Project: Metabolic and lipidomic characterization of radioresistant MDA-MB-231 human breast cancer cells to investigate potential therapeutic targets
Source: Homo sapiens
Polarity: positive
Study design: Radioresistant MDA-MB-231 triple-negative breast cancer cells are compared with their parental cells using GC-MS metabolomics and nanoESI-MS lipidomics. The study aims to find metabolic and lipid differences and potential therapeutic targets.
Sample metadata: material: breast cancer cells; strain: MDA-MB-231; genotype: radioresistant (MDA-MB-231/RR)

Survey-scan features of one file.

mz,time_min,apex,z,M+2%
760.0,0.01,4.4e4,-,-
1012.6,0.02,1.1e5,-,-
610.4,0.02,4.4e4,-,-
507.6,0.03,6.9e4,-,-
1010.6,0.03,7.8e4,-,-
563.1,0.03,4.3e4,-,-
592.9,0.04,3.9e4,-,-
1011.4,0.04,1.5e5,-,-
818.7,0.05,7.1e4,-,-
1014.3,0.05,3.6e4,-,-
1010.6,0.06,6.3e4,-,-
732.7,0.06,4.2e4,-,-
816.8,0.06,4.0e4,-,-
787.3,0.07,1.1e5,-,-
804.2,0.08,6.5e4,-,-
761.7,0.08,5.2e4,-,-
507.6,0.08,6.4e4,-,-
578.3,0.08,3.8e4,-,-
594.5,0.08,4.6e4,-,-
784.8,0.08,4.3e4,-,-
800.9,0.09,9.5e4,1,-
760.7,0.09,1.1e5,-,-
818.9,0.09,7.2e4,-,-
720.5,0.09,4.6e4,-,-
610.4,0.10,4.9e4,-,-
608.0,0.10,3.7e4,-,-
800.2,0.10,5.5e4,-,-
759.8,0.10,3.8e4,-,-
608.4,0.11,4.6e4,-,-
760.5,0.11,1.1e5,-,-
1013.4,0.11,7.4e4,1,-
1010.4,0.11,5.3e4,-,-
594.9,0.11,5.2e4,-,-
563.2,0.11,4.6e4,-,-
784.5,0.11,3.7e4,-,-
1012.1,0.11,1.1e5,-,-
789.3,0.12,4.1e4,1,-
609.0,0.12,4.8e4,-,-
800.1,0.12,4.0e4,-,-
790.0,0.12,3.7e4,-,-
594.7,0.13,4.2e4,-,-
804.4,0.13,5.7e4,-,-
786.1,0.13,6.2e4,-,-
507.6,0.13,6.7e4,1,-
785.7,0.13,4.3e4,-,-
820.3,0.13,4.3e4,-,-
610.7,0.13,4.2e4,-,-
585.2,0.13,3.7e4,1,-
720.4,0.14,4.6e4,1,-
805.1,0.14,4.4e4,-,-
819.1,0.14,8.5e4,-,-
819.4,0.14,5.9e4,-,-
732.5,0.14,5.7e4,-,-
817.3,0.15,3.7e4,-,-
1012.9,0.15,6.9e4,-,-
1013.2,0.15,6.8e4,-,-
820.1,0.15,4.3e4,-,-
818.6,0.16,6.8e4,-,-
610.0,0.16,4.4e4,-,-
784.7,0.16,3.6e4,-,-
507.6,0.16,6.4e4,-,-
592.9,0.16,4.5e4,-,-
760.5,0.16,1.0e5,1,-
720.4,0.16,4.2e4,-,-
595.0,0.17,5.6e4,-,-
761.8,0.17,5.2e4,-,-
610.8,0.17,5.0e4,-,-
803.6,0.17,9.5e4,-,-
578.9,0.17,4.1e4,-,-
802.3,0.17,8.2e4,-,-
563.2,0.17,4.0e4,-,-
1012.7,0.18,8.2e4,-,-
578.3,0.18,3.8e4,-,-
758.4,0.18,3.7e4,-,-
746.5,0.18,3.7e4,-,-
803.3,0.18,1.1e5,-,-
817.0,0.18,4.0e4,-,-
608.6,0.19,3.9e4,-,-
1012.5,0.19,1.1e5,-,-
788.3,0.19,7.0e4,-,-
788.5,0.19,5.9e4,-,-
610.8,0.19,4.4e4,-,-
758.8,0.19,3.9e4,-,-
732.6,0.20,5.2e4,1,-
1014.2,0.20,3.6e4,-,-
506.7,0.20,1.4e5,-,-
785.3,0.20,4.6e4,-,-
732.5,0.21,4.6e4,-,-
801.6,0.21,6.3e4,-,-
784.8,0.21,4.3e4,-,-
532.2,0.21,3.8e4,-,-
759.7,0.21,3.6e4,-,-
507.7,0.21,5.6e4,-,-
787.2,0.21,1.3e5,-,-
819.2,0.21,6.5e4,-,-
762.4,0.22,3.9e4,-,-
1012.4,0.22,1.2e5,-,-
563.2,0.22,5.0e4,-,-
761.4,0.22,6.6e4,-,-
576.5,0.22,3.7e4,-,-
802.8,0.22,1.1e5,-,-
805.3,0.22,5.0e4,1,-
785.9,0.22,4.6e4,-,-
800.0,0.22,4.3e4,-,-
576.5,0.22,3.7e4,-,-
720.6,0.22,3.7e4,-,-
610.6,0.23,3.9e4,-,-
1011.4,0.23,1.6e5,-,-
760.6,0.23,1.0e5,-,-
786.9,0.23,1.3e5,1,-
760.0,0.23,4.9e4,-,-
1008.9,0.23,4.2e4,-,-
1010.9,0.23,1.3e5,-,-
819.0,0.23,7.9e4,-,-
758.6,0.23,4.2e4,-,-
761.0,0.24,6.0e4,-,-
720.4,0.24,4.6e4,-,-
816.9,0.24,3.9e4,1,-
611.0,0.24,4.6e4,-,-
592.8,0.24,4.1e4,-,-
818.8,0.25,7.4e4,-,-
785.6,0.25,4.2e4,-,-
761.6,0.25,5.9e4,-,-
801.0,0.25,9.1e4,-,-
1009.3,0.25,5.4e4,-,-
594.3,0.25,3.8e4,-,-
800.6,0.25,6.9e4,-,-
611.3,0.25,3.8e4,-,-
803.1,0.26,1.1e5,1,-
787.8,0.26,7.7e4,-,-
507.6,0.26,6.5e4,-,-
563.2,0.26,4.5e4,-,-
610.4,0.26,3.7e4,-,-
819.9,0.26,4.7e4,-,-
578.2,0.26,3.7e4,-,-
1012.1,0.26,1.4e5,1,-
721.3,0.26,3.7e4,-,-
818.4,0.27,4.7e4,-,-
594.3,0.27,4.3e4,-,-
746.5,0.27,3.7e4,-,-
788.9,0.27,6.5e4,-,-
801.5,0.27,7.6e4,-,-
1013.5,0.27,6.6e4,-,-
760.5,0.27,1.0e5,-,-
1010.6,0.27,8.6e4,-,-
594.8,0.27,5.1e4,-,-
786.7,0.28,1.3e5,-,-
804.7,0.28,5.0e4,-,-
595.2,0.28,4.6e4,-,-
592.5,0.28,4.1e4,-,-
1009.8,0.28,3.7e4,-,-
760.1,0.28,5.2e4,-,-
732.5,0.28,5.5e4,1,-
578.9,0.29,4.4e4,-,-
800.4,0.29,6.9e4,-,-
895.6,0.29,3.9e4,-,-
532.2,0.29,3.7e4,1,-
507.7,0.29,7.1e4,-,-
732.6,0.29,5.6e4,-,-
720.4,0.29,5.0e4,1,-
1012.3,0.29,1.2e5,1,-
803.2,0.29,1.1e5,-,-
786.1,0.29,6.6e4,-,-
818.4,0.30,5.2e4,-,-
817.0,0.30,4.3e4,-,-
1012.1,0.30,1.0e5,-,-
611.0,0.30,4.9e4,1,-
720.4,0.31,5.1e4,1,-
819.2,0.31,6.8e4,-,-
802.7,0.32,1.3e5,-,-
786.3,0.32,8.1e4,-,-
761.5,0.32,6.4e4,-,-
1010.2,0.32,3.7e4,-,-
506.6,0.33,1.7e5,1,-
594.3,0.33,3.7e4,-,-
1012.0,0.33,1.1e5,-,-
804.9,0.33,4.9e4,-,-
802.1,0.33,7.3e4,-,-
1009.3,0.33,5.3e4,-,-
814.9,0.34,3.7e4,-,-
1010.7,0.34,9.1e4,-,-
801.1,0.34,7.2e4,-,-
758.6,0.34,4.0e4,-,-
578.5,0.34,4.4e4,-,-
732.5,0.35,6.3e4,-,-
610.5,0.35,4.4e4,-,-
789.7,0.35,4.0e4,-,-
578.2,0.35,3.6e4,-,-
816.3,0.35,3.6e4,-,-
760.7,0.35,1.0e5,-,-
818.9,0.35,8.2e4,-,-
578.7,0.35,4.6e4,-,-
627.0,0.35,3.8e4,-,-
594.7,0.35,5.2e4,-,-
784.9,0.36,4.8e4,-,-
762.0,0.36,3.9e4,-,-
787.8,0.36,1.1e5,-,-
610.9,0.36,4.7e4,-,-
762.4,0.36,3.8e4,-,-
734.5,0.36,3.8e4,-,-
